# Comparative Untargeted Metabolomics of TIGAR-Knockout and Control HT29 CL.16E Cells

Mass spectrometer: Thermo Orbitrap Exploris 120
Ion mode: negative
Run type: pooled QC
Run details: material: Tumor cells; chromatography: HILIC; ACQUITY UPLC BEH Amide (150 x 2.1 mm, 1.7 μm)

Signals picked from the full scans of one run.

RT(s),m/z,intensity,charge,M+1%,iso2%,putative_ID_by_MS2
55,917.1944,2.1e6,1,43,10,
55,981.2069,1.2e6,1,51,13,
55,641.3654,7.9e5,1,38,10,
56,789.1698,4.6e6,1,41,11,
56,853.1820,3.3e6,1,44,9,
56,741.1523,1.3e6,1,41,-,
56,869.1794,1.0e6,1,47,27,
56,805.1646,1.0e6,1,42,16,
56,725.1575,4.6e6,1,40,12,
56,677.1397,1.1e6,1,36,27,
56,661.1452,4.2e6,1,36,13,
57,597.1329,3.0e6,1,26,28,
57,535.1326,8.8e5,1,20,-,
57,533.1201,1.0e6,1,21,-,
57,605.4059,9.8e5,1,37,8,C35H57O8-
58,697.3916,2.5e6,1,39,9,
61,410.2211,2.5e6,1,23,31,
61,555.2733,1.6e6,1,32,-,LPG 22:6; C28H45O9P [M-H]-
61,515.3508,8.8e5,1,28,31,
62,509.2883,1.0e7,1,28,5,
62,498.2893,5.1e6,1,29,4,
62,519.2518,1.3e6,1,28,36,
62,479.3739,9.7e5,1,28,-,
62,866.5378,3.2e6,1,48,14,
62,558.2558,8.7e5,1,30,7,
63,483.2732,8.8e5,1,26,15,LPG 16:0; C22H45O9P [M-H]-
63,414.2131,2.9e6,1,25,4,
65,559.5210,7.6e5,1,38,-,
66,827.4011,1.7e6,1,52,17,
66,509.2886,1.2e6,1,28,-,
70,623.4167,8.1e5,1,39,9,C35H59O9-
71,395.2436,2.2e6,1,25,4,C22H35O6-
72,583.3601,4.8e6,1,35,7,
73,619.3367,1.5e6,1,31,32,
73,465.1684,1.5e6,1,29,31,
78,447.2151,4.3e6,1,24,31,
78,481.1633,5.2e6,1,28,31,
82,758.4725,1.7e6,1,45,36,
83,412.9798,1.2e6,1,24,45,
83,478.2939,1.1e6,1,23,-,
83,476.2780,8.6e5,-,-,-,
83,481.1632,5.9e7,1,28,32,
83,459.1656,4.9e6,1,28,-,
83,479.1474,4.8e6,1,31,-,
83,966.5534,4.6e6,1,63,21,
83,444.2235,3.5e6,1,28,-,C21H34NO9-
83,443.1706,2.6e6,1,23,7,
83,509.1218,2.2e6,1,28,27,
83,641.2106,1.2e6,1,36,-,
83,452.2778,1.2e6,1,25,-,
83,467.0633,1.2e6,1,38,21,
83,480.2006,1.1e6,1,24,21,
83,541.0822,9.7e5,1,43,24,
83,597.3392,9.4e5,1,36,-,
83,449.0528,8.9e5,1,29,21,
83,471.3234,8.9e5,-,-,-,
83,585.3641,8.4e5,-,-,-,
83,746.5126,2.8e7,1,47,-,
83,720.4970,2.8e7,1,47,-,C41H72NO7P [M-H]-
83,722.5118,1.7e7,1,44,16,
83,748.5269,1.6e7,1,43,24,
83,495.1425,6.0e6,1,28,23,
83,772.5282,5.6e6,1,51,-,C45H75NO7P-
83,774.5430,4.0e6,1,46,26,
83,788.5229,4.0e6,1,49,-,PE 40:7; C45H76NO8P [M-H]-
83,411.1574,3.1e6,1,25,34,
83,804.4711,1.7e6,-,-,-,
83,734.5133,1.4e6,1,43,-,
83,778.4555,1.4e6,1,51,-,
83,760.5286,1.2e6,1,44,-,
83,741.3811,1.2e6,1,38,-,
83,505.3441,1.1e6,1,34,-,
83,780.4683,1.0e6,1,36,31,
83,806.4881,1.0e6,-,-,-,
83,696.4969,8.3e5,1,41,-,
83,726.5436,8.2e5,-,-,-,
83,744.4968,8.0e5,1,38,-,
84,885.5480,1.2e7,1,49,-,
84,762.5070,9.9e6,1,48,-,PE 38:6; C43H74NO8P [M-H]-
84,714.5076,8.7e6,1,41,26,
84,764.5222,8.3e6,1,47,28,
84,475.1606,7.9e6,1,21,4,
84,909.5485,6.6e6,1,55,-,PI 40:6; C49H83O13P [M-H]-
84,497.1582,5.5e6,1,25,32,
84,742.5386,4.4e6,1,46,17,
84,736.4915,4.4e6,1,37,-,PE 36:5; C41H72NO8P [M-H]-
84,738.5064,3.5e6,1,38,-,
84,740.5228,2.7e6,1,44,-,
84,672.4972,2.5e6,1,34,-,
84,469.3643,2.4e6,1,30,-,
84,907.5332,2.3e6,1,37,-,
84,734.4769,2.3e6,1,42,-,
84,698.5127,2.3e6,1,44,-,
84,843.5382,2.2e6,1,45,18,
84,869.5553,2.2e6,1,46,-,
84,700.5278,1.9e6,1,43,-,
84,790.5364,1.7e6,1,35,26,
84,867.5391,1.7e6,1,53,-,
84,664.4352,1.5e6,1,33,-,
84,666.4500,1.5e6,-,-,-,
84,690.4502,1.3e6,-,-,-,
84,760.4900,1.2e6,1,64,-,
84,712.4919,1.2e6,1,40,-,C39H72NO8P [M-H]-
84,667.1899,1.1e6,1,35,-,
84,736.5288,9.7e5,1,53,-,
84,467.2875,8.1e5,-,-,-,
84,841.5241,7.8e5,-,-,-,
84,883.5324,1.2e7,1,46,-,C45H81NaO13P-
84,881.5174,8.3e6,1,52,-,PI 38:6; C47H79O13P [M-H]-
84,861.5483,6.1e6,1,46,-,PI 36:2; C45H83O13P [M-H]-
84,857.5173,5.9e6,1,41,-,
84,863.5630,4.4e6,1,47,13,
84,911.5624,4.3e6,1,48,21,
84,683.3756,3.8e6,1,39,12,
84,859.5322,2.9e6,1,51,-,
84,686.4766,2.5e6,1,34,-,
84,511.1378,2.1e6,1,27,28,
84,855.5019,1.9e6,1,50,-,
84,688.4916,1.7e6,1,45,-,
84,835.5333,9.4e6,1,49,12,PI 34:1; C43H81O13P [M-H]-
84,833.5181,6.9e6,1,50,-,PI 34:2; C43H79O13P [M-H]-
84,807.5023,4.6e6,1,49,15,PI 32:1; C41H77O13P [M-H]-
84,805.4814,1.2e6,-,-,-,
86,866.5467,8.7e5,-,-,-,
87,826.5526,8.3e5,1,51,-,
97,619.3365,3.2e6,1,36,40,
97,583.3598,1.3e6,1,34,-,
101,513.3200,1.4e6,1,31,38,
102,868.5580,8.1e5,-,-,-,
105,840.5322,1.9e6,1,56,-,
105,842.5439,1.4e6,1,45,-,
106,816.5315,1.3e6,-,-,-,
106,398.1038,1.0e6,-,-,-,
108,814.5157,1.1e6,-,-,-,
108,820.5629,4.1e6,-,-,-,
110,821.5665,2.1e6,-,-,-,
112,822.5614,1.8e6,1,43,12,
112,818.5475,1.7e6,1,51,-,
117,795.5410,2.3e6,-,-,-,
117,852.4908,8.4e5,-,-,-,
117,797.5472,8.2e5,-,-,-,
119,792.5313,1.2e7,1,48,50,
119,796.5440,2.0e6,-,-,-,
119,850.4897,1.0e6,-,-,-,
122,790.5157,1.2e6,-,-,-,
125,752.5369,1.2e6,-,-,-,
128,552.2731,2.9e6,1,32,-,
128,554.2890,1.2e6,-,-,-,
128,474.2625,9.9e5,-,-,-,C23H41NO7P-
131,476.2781,1.1e6,1,28,-,C23H43NO7P-
131,767.5199,4.8e6,-,-,-,
133,766.5161,1.1e7,-,-,-,
133,528.2731,4.1e6,-,-,-,
133,824.4744,9.4e5,1,47,67,
134,764.4998,5.0e6,1,44,-,
134,768.5139,4.5e6,1,39,10,
134,689.9961,1.3e6,1,32,55,
134,687.9990,1.0e6,1,35,-,
135,529.2765,1.3e6,-,-,-,
137,513.3201,7.7e5,1,39,-,
138,506.2887,2.7e6,1,27,-,C24H45NO8P-
143,527.2608,8.6e5,-,-,-,
144,526.2574,2.9e6,-,-,-,C26H41NO8P-
144,740.4840,1.3e6,1,40,-,
145,738.4844,3.5e6,1,44,-,
145,746.5130,1.4e6,-,-,-,
147,946.0082,1.0e6,-,-,-,
147,872.0094,8.0e5,-,-,-,
150,722.5127,9.0e5,-,-,-,C41H74NO7P [M-H]-
150,874.0064,8.9e5,-,-,-,
151,720.4973,1.5e6,-,-,-,C41H72NO7P [M-H]-
152,837.3396,1.4e6,-,-,-,
152,944.0116,1.2e6,-,-,-,
152,978.0158,7.6e5,-,-,-,
153,874.6722,7.6e5,-,-,-,
155,979.3470,8.5e5,-,-,-,
156,836.6741,1.4e6,-,-,-,
157,695.3324,1.0e6,-,-,-,
157,873.3406,8.9e5,-,-,-,
157,980.0127,7.5e5,-,-,-,
158,945.0094,9.6e5,-,-,-,
158,839.3365,1.2e6,-,-,-,
159,478.2571,1.4e6,1,25,-,C22H41NO8P-
160,694.6667,9.6e5,-,-,-,
160,836.0086,1.7e6,-,-,-,
161,687.9992,1.3e6,1,31,-,
161,689.9962,1.7e6,1,31,56,
161,837.5062,8.5e5,-,-,-,
162,838.0053,2.3e6,-,-,-,
162,838.6712,1.3e6,-,-,-,
163,837.0063,1.2e6,-,-,-,
165,839.0024,1.1e6,-,-,-,
165,714.5076,8.3e5,1,42,-,PE 34:2; C39H74NO8P [M-H]-
165,835.3428,7.8e5,-,-,-,
165,980.6784,7.7e5,-,-,-,
165,978.6817,7.7e5,-,-,-,
166,840.0023,1.3e6,-,-,-,
167,695.9982,8.5e5,-,-,-,
168,689.9962,8.5e6,1,32,51,
168,687.9991,6.6e6,1,31,-,
168,693.9970,1.4e6,1,38,-,
168,872.6749,9.3e5,-,-,-,
168,944.5108,8.9e5,-,-,-,
169,838.5052,8.6e5,-,-,-,
173,866.5470,9.3e5,1,52,-,
174,826.5524,9.3e5,1,55,-,
174,868.5599,8.6e5,1,49,45,
175,840.5328,2.2e6,1,52,-,
175,842.5448,1.7e6,1,45,-,
176,844.5541,8.0e5,1,49,37,
177,816.5313,1.7e6,1,44,-,
177,814.5159,1.7e6,1,52,-,
178,820.5627,1.0e7,1,49,41,
178,818.5477,3.6e6,1,45,-,
178,778.5536,1.6e6,1,46,-,
178,806.5457,1.6e6,1,45,45,
178,780.5690,1.1e6,1,42,38,
178,750.5208,9.2e5,1,56,-,
179,850.4893,1.1e6,1,47,85,
179,792.5312,2.6e7,1,48,-,
179,794.5412,1.5e7,1,36,32,
180,790.5159,2.0e6,1,41,-,
180,752.5373,2.9e6,1,43,40,
180,778.5160,1.3e6,1,42,-,C41H78ClNO8P-
180,780.5304,1.4e6,1,47,42,
181,766.5157,2.6e7,1,44,41,
181,764.5000,9.5e6,1,44,-,
181,824.4745,9.6e5,1,40,81,
182,752.5001,1.3e6,1,38,34,
183,738.4847,7.0e6,1,44,-,
183,740.4930,2.7e6,-,-,-,
183,742.4976,9.5e5,1,42,11,
185,712.4692,1.1e6,1,40,41,
186,409.0738,2.0e6,1,17,35,
186,553.3053,1.1e6,1,33,-,
187,556.3062,1.5e6,1,30,6,
191,710.4168,1.3e6,1,38,34,
192,552.2730,4.9e6,1,30,-,
192,584.3127,3.0e6,1,30,34,
192,554.2889,1.9e6,1,32,-,
192,528.2730,6.8e6,1,29,-,
192,530.2891,7.9e5,1,29,-,
193,684.4019,1.9e6,1,41,38,
193,506.2886,5.0e6,1,28,5,
194,526.2574,5.9e6,1,28,-,
194,558.2977,9.9e5,1,26,41,
194,504.2729,1.1e6,1,29,-,
194,436.2829,1.5e6,1,25,4,C21H43NO6P-
196,556.2811,2.7e6,1,28,26,
196,885.5482,1.3e6,1,50,-,
196,478.2573,3.1e6,1,23,-,
196,881.5180,1.0e6,1,51,-,PI 38:6; C47H79O13P [M-H]-
196,883.5327,1.1e6,1,48,-,
197,857.5175,7.6e5,1,44,-,
197,584.3126,3.9e6,1,29,35,
197,861.5490,9.4e5,1,50,-,PI 36:2; C45H83O13P [M-H]-
197,863.5642,9.1e5,1,44,11,PI 36:1; C45H85O13P [M-H]-
198,835.5338,2.1e6,1,43,11,PI 34:1; C43H81O13P [M-H]-
198,833.5180,1.3e6,1,56,-,PI 34:2; C43H79O13P [M-H]-
198,558.2979,1.2e6,1,28,36,
199,807.5022,1.5e6,1,46,15,PI 32:1; C41H77O13P [M-H]-
199,760.5127,8.8e5,1,47,11,
199,556.2811,2.8e6,1,29,29,
201,737.5383,1.2e6,1,43,42,
201,735.5214,9.6e5,1,45,-,
203,464.3144,1.2e6,1,26,-,
203,689.9962,2.2e6,1,30,50,
203,687.9991,1.7e6,1,30,-,
204,524.2780,1.3e6,1,32,-,LPE 22:6; C27H44NO7P [M-H]-
205,500.2774,1.7e6,1,26,-,
205,436.2828,3.2e6,1,23,3,
205,558.3128,1.0e6,1,29,-,
205,478.2935,1.7e6,1,25,-,LPE 18:1; C23H46NO7P [M-H]-
206,498.2622,1.5e6,1,29,-,LPE 20:5; C25H42NO7P [M-H]-
208,450.2622,1.1e6,1,22,-,LPE 16:1; C21H42NO7P [M-H]-
208,500.2774,1.1e6,1,30,-,
208,556.3176,3.9e6,1,29,-,C26H52ClNO7P-
208,485.0915,3.2e6,1,19,8,
208,478.2936,2.3e6,1,26,-,LPE 18:1; C23H46NO7P [M-H]-
208,486.0754,8.2e5,-,-,-,
209,558.3331,2.0e6,1,32,42,
211,528.2862,1.4e6,1,28,-,
211,530.3021,6.9e6,1,28,33,
211,480.3092,1.3e6,1,25,6,
212,777.4490,1.4e6,1,42,23,
213,751.4334,2.7e6,1,40,12,
213,516.3225,1.2e6,1,35,33,
213,749.4178,7.9e5,1,44,-,
214,515.1022,7.9e5,-,-,-,
214,723.4024,7.7e5,1,36,8,
214,597.3045,1.6e7,1,31,-,LPI 18:1; C27H51O12P [M-H]-
214,488.0912,7.2e6,1,19,9,
214,599.3198,6.1e6,1,27,7,
214,524.2994,4.7e6,1,24,6,
214,526.1652,4.4e6,1,32,5,
214,491.0909,4.4e6,1,20,9,
214,522.2836,4.3e6,1,29,-,LPS 18:1; C24H46NO9P [M-H]-
214,457.0965,2.7e6,1,20,-,
214,571.2889,2.3e6,1,32,6,LPI 16:0; C25H49O12P [M-H]-
214,569.2731,2.2e6,1,31,-,LPI 16:1; C25H47O12P [M-H]-
214,530.1128,1.4e6,-,-,-,
214,531.0962,1.1e6,-,-,-,
214,621.3043,1.0e6,1,31,-,
214,700.3969,8.9e5,1,57,50,
214,458.0804,8.6e5,-,-,-,
214,619.2890,8.5e5,1,30,-,
214,483.0758,8.2e5,1,26,-,
214,532.0811,1.2e7,1,19,7,
214,535.0808,8.6e6,1,23,10,
214,485.0916,4.9e6,1,20,6,
214,460.0961,4.2e6,1,22,-,
214,482.0919,3.4e6,1,22,6,
214,392.0400,1.4e6,1,15,-,
214,417.0387,1.3e6,-,-,-,
214,494.2520,1.3e6,1,25,-,
214,516.0828,8.1e5,1,30,8,
214,664.4192,8.1e5,1,36,-,
214,503.1021,8.0e5,1,15,16,
215,437.2138,3.3e6,1,22,7,C18H33N2O10-
215,675.3724,1.3e6,1,38,44,
215,394.0879,9.2e5,1,12,41,
215,459.0590,2.5e6,1,15,3,
215,427.0690,2.4e6,1,15,3,
216,685.2005,2.7e6,1,38,13,
216,461.0803,1.9e6,1,16,3,
216,793.3989,1.7e6,1,39,10,
216,504.9657,1.6e6,1,10,-,
216,462.0588,4.0e6,1,14,4,
216,639.3961,3.0e6,1,33,8,
219,464.0804,8.8e5,1,18,10,
220,659.0243,1.1e6,1,36,43,
220,490.9658,8.1e5,-,-,-,
221,654.0295,7.7e6,1,46,57,
221,419.0543,6.2e6,1,20,66,
221,652.0326,5.5e6,1,52,-,
221,398.1040,2.4e6,1,20,34,
221,452.9924,1.5e6,1,33,104,
221,658.0225,1.5e6,-,-,-,
221,435.0284,1.2e6,1,20,72,
221,463.0962,8.9e5,1,16,-,
224,515.1023,5.2e7,1,21,9,
224,537.0842,1.4e6,1,20,12,
225,601.3278,2.2e6,1,33,8,
225,579.1296,1.0e6,-,-,-,
225,516.0862,6.2e6,-,-,-,
225,580.1120,1.0e6,1,18,9,
228,504.0869,2.5e6,1,21,9,
231,518.1021,1.8e7,1,21,9,
231,540.0841,1.3e6,1,19,10,
232,519.0864,1.5e6,-,-,-,
235,515.1027,7.8e5,1,21,9,
243,771.0622,1.5e6,-,-,-,
243,1021.0914,1.1e6,-,-,-,
243,499.0510,1.1e7,1,13,18,
243,749.0803,1.1e7,1,20,31,
243,874.0947,9.4e6,1,25,37,
243,624.0659,6.6e6,1,17,24,
243,999.1092,5.5e6,1,30,42,
243,521.0334,1.4e6,-,-,-,
243,646.0479,7.9e5,1,16,32,
243,877.0932,7.5e5,1,76,17,
244,896.0766,1.3e6,1,24,37,
245,521.1017,3.8e6,1,23,8,
250,1004.3368,1.1e6,1,42,16,C37H65N7O17P3S-
250,501.6650,9.4e5,2,42,-,
257,426.0125,1.3e6,1,12,4,
260,533.1136,8.2e5,1,22,8,
268,562.0923,6.0e6,1,24,10,
275,533.1132,1.2e6,1,22,9,
277,565.0918,1.0e7,1,24,10,
277,562.0921,2.9e6,1,21,10,
279,580.1028,1.4e6,1,24,12,
280,850.1654,1.7e6,1,33,13,C26H43N7O17P3S-
280,424.5788,9.6e5,2,34,-,
287,784.1495,9.3e6,1,33,8,
287,806.1315,1.0e6,1,36,9,
287,534.0968,1.3e7,1,23,8,
287,562.0917,9.6e5,1,21,-,
287,533.1131,9.6e5,-,-,-,
287,664.1174,3.6e6,1,26,6,
287,556.0788,7.7e5,1,21,8,
288,619.0696,9.8e5,1,18,6,
291,535.0814,8.6e5,1,22,9,
296,537.0967,4.5e6,1,22,10,
298,505.1182,8.9e5,1,19,9,
298,445.1574,7.7e5,1,19,4,
299,808.1186,2.1e6,1,27,11,Acetyl-CoA; C23H38N7O17P3S [M-H]-
299,580.1027,1.1e6,1,25,11,
299,403.5552,9.5e5,2,28,-,
305,614.1239,8.5e5,1,22,6,
305,673.2310,8.4e5,1,29,9,
305,558.0645,1.2e6,1,16,5,C15H22N5O14P2-
306,563.1234,6.8e7,1,24,10,
306,585.1054,3.8e6,1,24,10,
308,422.0253,2.0e6,-,-,-,
309,644.0288,2.7e6,1,25,15,
309,563.0683,9.4e6,1,23,5,
309,705.9975,1.4e6,1,41,-,
309,606.0739,7.8e8,1,20,6,
309,628.0558,1.5e7,1,19,6,
